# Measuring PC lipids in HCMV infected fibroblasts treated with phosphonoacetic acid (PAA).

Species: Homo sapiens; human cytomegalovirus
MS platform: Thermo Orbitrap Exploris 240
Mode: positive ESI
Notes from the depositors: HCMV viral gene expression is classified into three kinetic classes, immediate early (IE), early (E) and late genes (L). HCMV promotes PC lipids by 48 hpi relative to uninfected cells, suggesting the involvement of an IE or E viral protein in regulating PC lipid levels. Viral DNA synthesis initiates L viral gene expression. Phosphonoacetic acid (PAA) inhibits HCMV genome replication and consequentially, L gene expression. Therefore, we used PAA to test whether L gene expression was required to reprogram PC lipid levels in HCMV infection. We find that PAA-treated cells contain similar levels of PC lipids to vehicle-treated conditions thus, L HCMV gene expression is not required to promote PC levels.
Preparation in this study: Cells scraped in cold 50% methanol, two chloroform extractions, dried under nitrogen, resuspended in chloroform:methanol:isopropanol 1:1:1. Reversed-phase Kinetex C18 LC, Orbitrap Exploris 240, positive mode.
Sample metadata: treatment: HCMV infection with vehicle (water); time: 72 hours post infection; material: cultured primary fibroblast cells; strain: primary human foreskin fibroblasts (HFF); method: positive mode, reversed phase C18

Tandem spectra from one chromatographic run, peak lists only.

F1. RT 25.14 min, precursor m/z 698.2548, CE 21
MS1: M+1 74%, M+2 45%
peak  m/e  Rel. Int.
1  698.2567  999
2  221.0845  479
3  239.0948  375
4  295.1037  357
5  225.0430  267
6  369.1219  237
7  443.4523  210
8  544.7658  192
9  685.6044  191
10  437.3587  183
11  569.4954  176
12  278.9066  176
13  108.8848  175
14  677.4970  174
15  608.7917  168
16  663.0211  165
17  545.9448  164
18  597.8413  164

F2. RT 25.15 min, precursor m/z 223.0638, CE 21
peak  m/e  Rel. Int.
1  223.0633  999
2  206.0723  150
3  51.9085  125
4  132.0481  125
5  94.9350  113

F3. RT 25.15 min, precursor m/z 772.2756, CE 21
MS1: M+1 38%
peak  m/e  Rel. Int.
1  772.2713  999
2  265.1569  467
3  211.8675  458
4  295.1040  432
5  278.9992  428
6  335.7239  400
7  468.8199  379
8  477.1575  368

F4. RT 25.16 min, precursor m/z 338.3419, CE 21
peak  m/e  Rel. Int.
1  338.3414  999
2  160.8714  214
3  244.8859  197
4  58.9963  186

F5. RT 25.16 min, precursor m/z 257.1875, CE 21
peak  m/e  Rel. Int.
1  257.1875  999
2  203.0851  565
3  93.0117  108
4  93.0348  103
5  50.0507  99

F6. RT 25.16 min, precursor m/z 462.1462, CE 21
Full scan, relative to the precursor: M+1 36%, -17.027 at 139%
peak  m/e  Rel. Int.
1  320.9940  999
2  146.0611  974
3  378.0604  911
4  53.0125  851
5  52.0748  831
6  421.7122  755
7  116.9600  739

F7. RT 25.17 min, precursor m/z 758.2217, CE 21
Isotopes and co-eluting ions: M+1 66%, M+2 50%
peak  m/e  Rel. Int.
1  758.2206  999
2  299.0618  370
3  359.0280  157
4  429.0882  140
5  415.0365  138
6  355.0714  137
7  503.1075  125
8  281.0512  110
9  149.0451  61
10  167.0551  58
11  341.0183  57
12  221.0843  56
13  239.0946  49
14  225.0432  46
15  285.0105  45
16  673.4778  31
17  359.1401  30
18  91.0571  27

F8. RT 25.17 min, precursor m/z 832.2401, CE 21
peak  m/e  Rel. Int.
1  832.2400  999
2  355.0702  757
3  299.0620  195
4  221.0843  141
5  281.0524  116
6  359.0284  112
7  429.0896  99
8  415.0383  86
9  285.0097  80
10  239.0951  79
11  409.1169  67
12  780.1970  66
13  97.8660  63
14  661.2698  62
15  828.5672  61
16  317.9193  61
17  221.7616  60
18  184.0150  59

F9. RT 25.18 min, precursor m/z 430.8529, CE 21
peak  m/e  Rel. Int.
1  158.9641  999
2  98.9843  711
3  134.5423  412
4  97.5665  395
5  97.8092  360
6  91.2784  351
7  98.5079  345

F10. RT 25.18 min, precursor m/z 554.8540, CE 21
peak  m/e  Rel. Int.
1  203.0854  999
2  255.1850  143
3  412.3457  139
4  186.7971  137
5  108.8541  136
6  338.7800  135
7  95.9843  134
8  125.9958  133
9  414.7193  132

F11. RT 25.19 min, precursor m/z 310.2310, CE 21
peak  m/e  Rel. Int.
1  310.2319  999
2  207.1851  335
3  192.9678  170
4  53.0326  166
5  117.1303  156
6  207.8907  150
7  61.9289  145

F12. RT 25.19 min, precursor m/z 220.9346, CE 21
peak  m/e  Rel. Int.
1  90.9765  999
2  220.9342  328
3  161.0962  312
4  165.0544  233
5  105.1152  216
6  212.8017  206
7  191.8837  198
8  80.0107  195
9  92.8633  175

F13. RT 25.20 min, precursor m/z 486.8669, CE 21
peak  m/e  Rel. Int.
1  203.0854  999
2  67.0957  136
3  443.1481  135
4  75.8900  125
5  116.0306  116

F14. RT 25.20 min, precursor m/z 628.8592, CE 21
peak  m/e  Rel. Int.
1  158.9644  999
2  280.2993  688
3  334.7980  685
4  230.1183  620
5  438.6615  608
6  558.0052  579
7  394.9657  558
8  279.0278  551
9  75.0552  537
10  160.8599  535
11  160.8880  535
12  596.6154  513
13  621.4143  500

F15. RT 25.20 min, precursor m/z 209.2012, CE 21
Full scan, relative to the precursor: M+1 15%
peak  m/e  Rel. Int.
1  209.2012  999
2  149.0235  24
3  95.1336  22
4  144.8168  20

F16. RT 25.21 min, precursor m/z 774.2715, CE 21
peak  m/e  Rel. Int.
1  774.2739  999
2  411.2163  938
3  459.3097  770
4  237.7660  736
5  82.9656  729

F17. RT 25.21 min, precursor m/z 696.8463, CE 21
peak  m/e  Rel. Int.
1  370.6577  999
2  640.8608  902
3  592.6973  898
4  324.3962  877
5  614.3695  875
6  445.0813  857
7  381.9643  814

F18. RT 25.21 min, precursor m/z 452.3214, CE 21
peak  m/e  Rel. Int.
1  155.1250  999
2  97.8966  952
3  137.1681  903
4  182.8932  832
5  184.8734  818
6  347.4214  815

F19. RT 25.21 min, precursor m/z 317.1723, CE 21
peak  m/e  Rel. Int.
1  102.1277  999
2  317.1718  839
3  241.1341  336
4  241.1475  317
5  110.9435  302

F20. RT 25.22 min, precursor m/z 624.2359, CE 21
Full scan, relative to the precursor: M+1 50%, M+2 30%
peak  m/e  Rel. Int.
1  203.0855  999
2  624.2375  383
3  295.1034  242
4  221.0844  235
5  225.0422  194
6  239.0955  186
7  266.8690  146
8  328.1006  124
9  182.1985  123
10  113.9168  121

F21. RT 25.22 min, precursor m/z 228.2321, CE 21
peak  m/e  Rel. Int.
1  228.2320  999
2  203.0852  599
3  136.0288  90
4  215.1660  80
5  104.9612  77
6  93.9041  75

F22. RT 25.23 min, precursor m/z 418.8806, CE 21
peak  m/e  Rel. Int.
1  203.0849  999
2  320.5915  166
3  56.2930  159
4  84.8040  151
5  77.5333  139
6  70.7449  132
7  109.6973  131
8  60.3277  120

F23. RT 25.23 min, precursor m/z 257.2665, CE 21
peak  m/e  Rel. Int.
1  257.2665  999
2  203.0851  353
3  195.0127  73
4  105.0962  70
5  92.0493  66

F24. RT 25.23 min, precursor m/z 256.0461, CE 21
peak  m/e  Rel. Int.
1  256.0461  999
2  194.0094  543
3  60.9851  79
4  105.0947  69

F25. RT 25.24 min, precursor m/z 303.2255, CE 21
peak  m/e  Rel. Int.
1  102.1278  999
2  202.0898  427
3  125.1197  339
4  229.9660  338
5  271.1466  338
6  118.0781  306
7  121.0499  305

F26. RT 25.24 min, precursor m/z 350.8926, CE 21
peak  m/e  Rel. Int.
1  330.8755  999
2  75.0503  896
3  342.1078  869
4  56.9000  763
5  103.9751  741
6  51.9853  728
7  79.8827  709
8  189.0106  709
9  92.0060  706
10  151.0960  679

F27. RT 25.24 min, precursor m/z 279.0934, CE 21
peak  m/e  Rel. Int.
1  149.0233  999
2  279.0920  770
3  167.0341  247
4  80.9478  150
5  274.7758  137
6  81.0032  131
7  101.8590  130
8  57.0578  125
9  146.9817  119
10  96.1054  116
11  120.8330  116
12  166.0122  115

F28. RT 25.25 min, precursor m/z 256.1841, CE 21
peak  m/e  Rel. Int.
1  256.1842  999
2  194.0096  125
3  203.0853  101
4  131.1021  16
5  63.0286  16
6  225.1182  15
7  148.9327  15
8  70.0108  15

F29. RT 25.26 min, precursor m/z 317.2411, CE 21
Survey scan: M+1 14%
peak  m/e  Rel. Int.
1  102.1278  999
2  226.1371  330
3  265.1057  297
4  64.0102  273

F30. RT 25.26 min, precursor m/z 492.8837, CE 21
peak  m/e  Rel. Int.
1  102.1279  999
2  158.9641  538
3  492.8847  294
4  58.9716  252
5  401.9703  229
6  149.1480  208
7  169.9645  202
8  140.9998  202
9  77.1042  196
10  239.2319  191
11  117.9203  190
12  298.2790  189
13  403.9374  188
14  291.9459  187
15  182.1294  180
